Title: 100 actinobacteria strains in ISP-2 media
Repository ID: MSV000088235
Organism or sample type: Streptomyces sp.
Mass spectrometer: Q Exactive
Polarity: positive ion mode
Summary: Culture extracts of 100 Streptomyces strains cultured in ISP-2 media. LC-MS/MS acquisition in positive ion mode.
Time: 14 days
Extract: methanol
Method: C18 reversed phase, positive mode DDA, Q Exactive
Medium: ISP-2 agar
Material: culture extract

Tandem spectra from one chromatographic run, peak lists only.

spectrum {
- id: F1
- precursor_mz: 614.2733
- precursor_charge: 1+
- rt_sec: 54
239.047	1
255.080	1
257.059	1
270.067	1
299.069	1
313.758	1
313.772	1
314.055	1
315.064	3
332.067	1
355.143	1
397.129	1
414.156	12
415.159	2
454.151	2
468.167	2
495.176	1
496.162	13
497.167	1
497.230	1
498.177	1
514.173	3
537.226	1
547.704	1
554.252	1
596.261	3
597.245	5
614.273	100
}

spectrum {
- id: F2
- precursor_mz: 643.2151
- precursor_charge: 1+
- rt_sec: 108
314.056	5
315.064	9
397.130	26
414.156	33
415.160	5
468.167	30
469.169	5
496.162	100
497.165	23
571.232	14
643.214	23
}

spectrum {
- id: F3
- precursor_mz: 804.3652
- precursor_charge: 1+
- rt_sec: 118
137.046	10
199.108	26
203.103	10
217.082	7
221.113	15
227.103	89
228.107	4
245.077	32
260.092	5
278.102	8
310.140	9
328.151	44
332.146	5
411.188	10
429.199	44
447.209	100
448.212	12
560.293	4
}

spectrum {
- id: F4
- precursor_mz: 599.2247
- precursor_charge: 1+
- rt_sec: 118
110.072	7
116.071	4
129.102	4
183.113	4
299.069	4
314.056	5
315.064	12
385.256	5
397.130	19
414.157	36
415.159	6
439.215	4
467.208	10
468.167	18
496.162	84
497.166	12
514.172	10
581.215	7
582.271	4
599.225	100
}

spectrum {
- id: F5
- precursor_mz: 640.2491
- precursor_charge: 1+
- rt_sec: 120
226.040	1
328.133	1
355.120	1
356.090	2
399.188	2
406.106	1
410.138	3
412.162	2
454.151	3
457.161	1
471.179	4
494.166	1
506.182	2
523.209	13
524.213	2
525.189	2
540.150	2
540.237	2
554.167	5
577.220	3
594.246	2
604.230	2
605.215	4
606.217	1
621.206	1
622.243	6
623.229	2
640.252	100
}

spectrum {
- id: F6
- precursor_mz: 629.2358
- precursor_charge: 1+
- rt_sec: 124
299.069	4
314.056	5
315.064	12
332.067	5
352.096	5
370.106	8
397.130	18
414.156	36
415.160	4
468.167	18
496.162	89
497.165	13
611.226	18
629.236	100
}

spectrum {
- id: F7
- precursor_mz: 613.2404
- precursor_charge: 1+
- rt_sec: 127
183.113	1
253.063	1
255.079	1
299.069	2
314.056	1
315.064	5
332.066	1
352.132	1
354.112	1
366.148	1
397.130	3
414.156	14
415.160	1
453.119	2
454.124	1
468.167	3
496.162	17
497.165	2
498.178	1
514.172	7
515.175	1
535.208	1
553.220	1
554.204	3
567.236	1
595.231	4
597.246	1
613.241	100
}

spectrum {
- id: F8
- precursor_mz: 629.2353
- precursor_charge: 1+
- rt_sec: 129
299.069	3
314.056	5
315.064	11
332.067	4
352.096	5
370.106	7
397.130	16
414.156	32
468.167	18
496.162	84
497.165	12
611.225	15
629.236	100
}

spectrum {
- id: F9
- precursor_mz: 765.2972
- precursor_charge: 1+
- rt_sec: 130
104.053	4
148.061	4
217.082	19
217.137	9
243.134	6
245.077	61
245.132	7
279.101	16
346.125	5
356.109	7
374.120	100
375.123	7
459.209	5
487.204	12
}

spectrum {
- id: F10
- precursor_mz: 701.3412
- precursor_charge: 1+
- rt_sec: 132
397.153	5
414.156	11
496.162	10
638.273	5
656.283	100
657.286	23
}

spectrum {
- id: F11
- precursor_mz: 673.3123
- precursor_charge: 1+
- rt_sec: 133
397.154	6
414.156	13
496.162	11
638.273	7
656.284	100
657.286	25
}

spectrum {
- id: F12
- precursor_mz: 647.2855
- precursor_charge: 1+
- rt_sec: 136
116.071	1
129.102	1
647.288	100
}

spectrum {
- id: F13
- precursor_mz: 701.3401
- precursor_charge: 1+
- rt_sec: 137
397.154	5
414.157	10
496.162	10
638.273	5
656.284	100
657.287	22
}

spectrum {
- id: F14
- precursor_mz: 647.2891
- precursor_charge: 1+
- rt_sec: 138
116.071	1
201.124	1
647.289	100
}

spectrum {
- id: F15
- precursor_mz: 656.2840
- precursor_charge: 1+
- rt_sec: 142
215.048	2
217.064	2
255.079	2
270.066	2
297.054	2
298.085	2
299.069	4
315.064	4
364.132	2
366.148	2
379.143	4
397.130	4
397.154	9
412.141	2
414.157	28
415.160	3
468.167	4
480.167	3
481.174	2
496.162	20
497.166	3
498.178	3
514.172	2
596.263	2
620.266	2
638.274	9
639.278	2
656.284	100
}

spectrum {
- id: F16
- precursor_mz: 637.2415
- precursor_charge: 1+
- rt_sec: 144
129.102	4
619.231	100
620.233	17
637.241	94
}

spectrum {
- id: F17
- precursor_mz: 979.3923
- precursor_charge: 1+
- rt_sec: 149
217.137	14
231.062	22
241.082	13
243.134	21
245.077	42
245.132	16
259.093	49
279.101	25
330.130	34
354.166	17
356.111	13
360.104	35
372.177	21
374.120	80
431.178	12
441.162	17
459.173	24
471.136	29
487.205	15
489.147	100
490.149	12
560.221	12
570.205	18
588.215	53
602.231	28
626.232	11
656.277	12
701.299	20
}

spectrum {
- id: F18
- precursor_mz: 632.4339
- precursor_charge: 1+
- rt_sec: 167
161.129	5
185.129	7
201.124	21
227.139	100
228.143	7
243.134	4
345.250	6
361.245	33
427.256	5
}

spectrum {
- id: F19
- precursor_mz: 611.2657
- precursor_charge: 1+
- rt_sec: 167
365.216	4
366.220	5
579.236	100
580.239	19
}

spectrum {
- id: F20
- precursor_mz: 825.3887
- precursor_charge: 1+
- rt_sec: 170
168.102	6
214.108	100
215.111	5
239.139	8
281.150	20
282.181	8
309.145	7
327.155	14
419.230	5
437.240	23
461.240	8
477.271	7
479.251	27
480.253	4
487.256	5
504.282	7
505.266	11
522.293	50
523.272	16
540.303	15
631.347	5
717.383	51
718.385	13
735.392	5
763.388	33
764.392	10
}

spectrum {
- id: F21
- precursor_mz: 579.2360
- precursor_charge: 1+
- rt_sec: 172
102.091	1
110.071	1
116.071	2
120.081	2
129.102	1
130.050	1
144.102	2
165.102	1
166.087	2
201.124	20
202.127	12
203.129	5
213.124	1
229.119	1
243.134	16
244.138	13
245.140	9
246.142	2
310.086	1
334.198	2
335.201	3
336.203	3
352.132	2
403.246	1
414.155	1
533.229	3
561.225	5
579.236	100
}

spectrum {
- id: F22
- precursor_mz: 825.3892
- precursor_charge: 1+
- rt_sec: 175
168.102	6
197.128	5
214.108	100
215.111	6
239.139	8
281.150	21
282.182	6
309.145	8
327.155	11
419.229	6
437.240	25
438.243	5
461.241	8
479.251	23
487.256	5
504.282	6
505.265	14
522.293	70
523.278	8
523.293	7
540.303	13
579.236	11
632.351	4
717.382	58
718.387	15
735.393	6
763.388	34
764.393	10
}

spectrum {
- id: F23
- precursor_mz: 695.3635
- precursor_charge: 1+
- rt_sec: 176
137.107	4
179.118	10
197.129	18
281.150	14
282.182	4
309.145	6
393.250	37
394.254	5
419.229	6
437.240	19
461.240	5
479.251	18
487.256	4
504.283	4
505.265	8
522.293	15
540.304	14
615.351	21
616.354	5
633.362	100
634.363	21
651.372	62
652.375	15
}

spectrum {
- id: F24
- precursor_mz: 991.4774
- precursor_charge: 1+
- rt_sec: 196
197.128	9
213.124	19
215.139	19
226.083	12
244.093	77
294.145	12
310.213	10
312.156	27
314.208	17
330.165	11
341.110	9
359.120	100
423.187	9
425.240	18
441.198	11
442.157	16
444.209	15
458.189	12
472.204	23
538.214	28
555.242	74
556.230	9
573.253	28
651.296	10
668.326	25
672.318	10
686.337	14
785.404	8
}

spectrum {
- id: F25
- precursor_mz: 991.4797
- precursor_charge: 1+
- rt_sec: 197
213.124	20
215.139	19
216.098	10
226.083	11
231.116	10
244.093	70
294.145	10
310.213	11
312.155	23
314.208	16
359.120	100
423.189	14
425.240	19
442.157	19
444.210	10
458.188	11
472.205	29
537.231	11
538.215	34
555.242	79
573.253	30
640.332	10
651.299	14
668.325	27
669.315	10
672.321	10
686.336	13
785.403	10
}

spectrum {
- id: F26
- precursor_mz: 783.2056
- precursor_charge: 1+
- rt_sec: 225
295.091	7
445.143	3
475.154	59
476.157	6
603.143	5
711.294	3
755.210	22
756.215	5
783.205	100
}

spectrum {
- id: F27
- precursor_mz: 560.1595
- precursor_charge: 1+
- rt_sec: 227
120.012	71
216.033	6
246.043	6
264.054	5
277.086	6
282.064	100
283.068	5
291.048	68
292.051	8
309.058	15
}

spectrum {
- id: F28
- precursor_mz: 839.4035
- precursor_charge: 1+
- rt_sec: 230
228.123	100
341.171	12
437.240	12
479.250	5
505.267	5
522.292	8
631.345	9
633.361	4
777.404	16
778.409	4
}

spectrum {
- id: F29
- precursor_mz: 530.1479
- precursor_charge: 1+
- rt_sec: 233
120.012	100
129.102	4
173.129	17
201.123	4
216.033	5
236.059	4
252.054	55
277.086	6
291.048	52
292.051	8
309.058	8
383.103	6
}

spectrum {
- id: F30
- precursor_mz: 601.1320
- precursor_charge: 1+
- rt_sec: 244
130.050	4
162.022	10
201.124	15
291.048	7
293.105	21
304.080	4
304.097	19
307.043	10
316.097	14
317.105	31
318.113	28
319.121	55
320.124	6
332.074	100
333.058	7
333.078	15
350.085	88
351.088	9
378.079	5
388.118	21
392.096	21
396.091	8
401.241	11
438.101	44
439.104	8
}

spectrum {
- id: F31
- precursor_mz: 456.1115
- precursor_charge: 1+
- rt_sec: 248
146.045	9
178.017	100
277.086	32
291.048	10
}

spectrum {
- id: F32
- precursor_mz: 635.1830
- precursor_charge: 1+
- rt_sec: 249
159.059	4
183.042	6
184.097	8
227.139	6
245.096	6
259.111	39
260.119	13
261.127	10
291.048	19
309.058	14
357.088	14
537.206	100
538.209	22
}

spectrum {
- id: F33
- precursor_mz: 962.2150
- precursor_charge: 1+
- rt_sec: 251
136.062	31
307.042	7
335.074	12
348.071	23
433.122	30
507.195	5
535.190	100
536.194	15
}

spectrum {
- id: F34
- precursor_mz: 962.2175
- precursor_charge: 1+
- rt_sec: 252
136.062	32
184.097	5
307.043	7
335.074	10
348.071	21
433.122	28
507.196	5
535.190	100
536.193	14
}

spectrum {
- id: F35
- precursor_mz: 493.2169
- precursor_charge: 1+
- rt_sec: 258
274.063	7
307.043	16
335.074	16
406.148	8
434.143	100
435.146	16
493.216	11
}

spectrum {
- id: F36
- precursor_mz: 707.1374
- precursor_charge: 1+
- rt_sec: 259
130.050	30
162.022	17
294.113	23
304.097	11
314.016	14
318.113	100
319.116	13
429.080	20
439.064	16
440.072	21
441.079	16
445.057	34
453.026	7
455.041	20
458.107	7
471.036	48
472.039	8
472.068	23
473.050	12
486.078	10
497.051	13
514.079	26
518.073	7
530.074	7
545.115	36
546.118	8
560.084	35
602.095	10
}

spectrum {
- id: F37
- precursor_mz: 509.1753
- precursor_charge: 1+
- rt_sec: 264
273.079	7
290.040	5
291.047	5
304.097	4
306.058	27
307.043	5
332.074	11
333.059	15
350.085	20
355.082	5
378.080	47
379.064	5
379.085	7
396.091	100
397.094	16
420.085	7
509.174	5
}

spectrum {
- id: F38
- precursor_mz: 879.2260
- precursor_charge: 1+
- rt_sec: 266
130.050	12
162.022	100
164.038	6
277.086	35
291.048	9
309.058	6
}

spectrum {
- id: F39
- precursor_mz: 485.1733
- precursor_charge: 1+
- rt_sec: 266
122.027	5
130.050	14
162.022	100
164.038	6
277.086	35
278.089	4
291.048	9
309.058	6
}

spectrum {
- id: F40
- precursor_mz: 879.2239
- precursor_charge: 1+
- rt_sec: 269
130.050	12
162.022	100
164.038	7
277.086	36
291.047	8
309.058	5
}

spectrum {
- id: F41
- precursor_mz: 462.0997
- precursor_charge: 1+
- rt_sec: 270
152.032	22
184.004	27
186.020	4
299.068	19
300.076	63
301.083	17
331.040	27
332.044	3
333.056	12
420.088	11
462.099	100
}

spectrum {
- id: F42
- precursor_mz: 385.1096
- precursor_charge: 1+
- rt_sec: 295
105.034	8
131.049	7
199.039	54
207.011	17
221.096	12
231.081	7
249.091	52
250.095	7
255.120	5
259.075	6
277.086	75
278.090	7
283.079	9
291.048	5
295.097	25
300.102	7
303.089	6
304.097	17
305.100	9
306.103	8
318.113	100
319.116	77
320.119	77
321.094	6
321.124	20
339.105	6
349.090	7
385.108	6
}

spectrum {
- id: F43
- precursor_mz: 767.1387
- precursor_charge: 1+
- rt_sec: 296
116.016	6
120.995	5
130.050	29
162.022	100
259.060	20
318.113	9
447.071	7
479.043	5
570.104	19
586.094	6
588.114	49
589.121	33
590.127	8
604.093	9
616.091	10
618.071	36
619.073	6
620.086	19
643.101	9
644.088	7
}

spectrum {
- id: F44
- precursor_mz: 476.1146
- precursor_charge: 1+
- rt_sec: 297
118.032	49
277.086	4
299.068	50
300.075	15
376.098	100
377.101	13
432.124	50
433.128	8
}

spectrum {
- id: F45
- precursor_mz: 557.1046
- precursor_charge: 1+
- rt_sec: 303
162.022	10
304.097	11
317.105	8
318.113	100
319.119	21
361.095	17
}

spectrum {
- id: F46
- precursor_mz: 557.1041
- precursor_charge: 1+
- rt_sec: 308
162.022	9
304.097	10
317.105	9
318.113	100
319.118	20
361.095	18
}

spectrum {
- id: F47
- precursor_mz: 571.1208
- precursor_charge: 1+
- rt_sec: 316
100.039	7
162.022	10
289.086	5
291.048	4
297.091	6
302.081	6
304.097	11
312.102	32
313.086	6
314.118	6
317.105	11
330.113	28
332.128	51
333.132	6
340.097	10
346.090	5
348.087	15
358.108	25
359.092	9
362.085	59
363.092	21
364.100	100
365.104	12
376.118	10
380.096	7
390.080	14
408.090	23
}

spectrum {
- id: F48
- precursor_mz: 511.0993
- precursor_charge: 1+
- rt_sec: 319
316.097	6
317.105	100
318.108	11
348.069	36
349.072	5
}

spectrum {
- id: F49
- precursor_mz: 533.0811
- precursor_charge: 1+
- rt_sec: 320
152.032	10
186.020	11
216.984	12
339.087	100
340.091	14
348.070	5
370.051	51
371.055	6
404.039	41
405.042	6
445.065	5
491.071	6
533.081	59
}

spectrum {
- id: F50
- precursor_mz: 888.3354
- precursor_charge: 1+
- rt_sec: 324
255.079	5
298.085	5
299.069	11
315.064	6
364.132	7
366.148	8
397.130	30
414.156	36
463.164	6
465.180	6
468.167	30
481.176	11
496.162	100
497.165	11
598.199	4
600.206	7
628.198	5
646.214	6
728.216	5
888.336	31
}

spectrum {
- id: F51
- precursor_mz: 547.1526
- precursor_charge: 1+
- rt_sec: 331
162.022	5
310.087	4
352.097	6
384.123	20
385.131	100
386.137	31
418.111	9
}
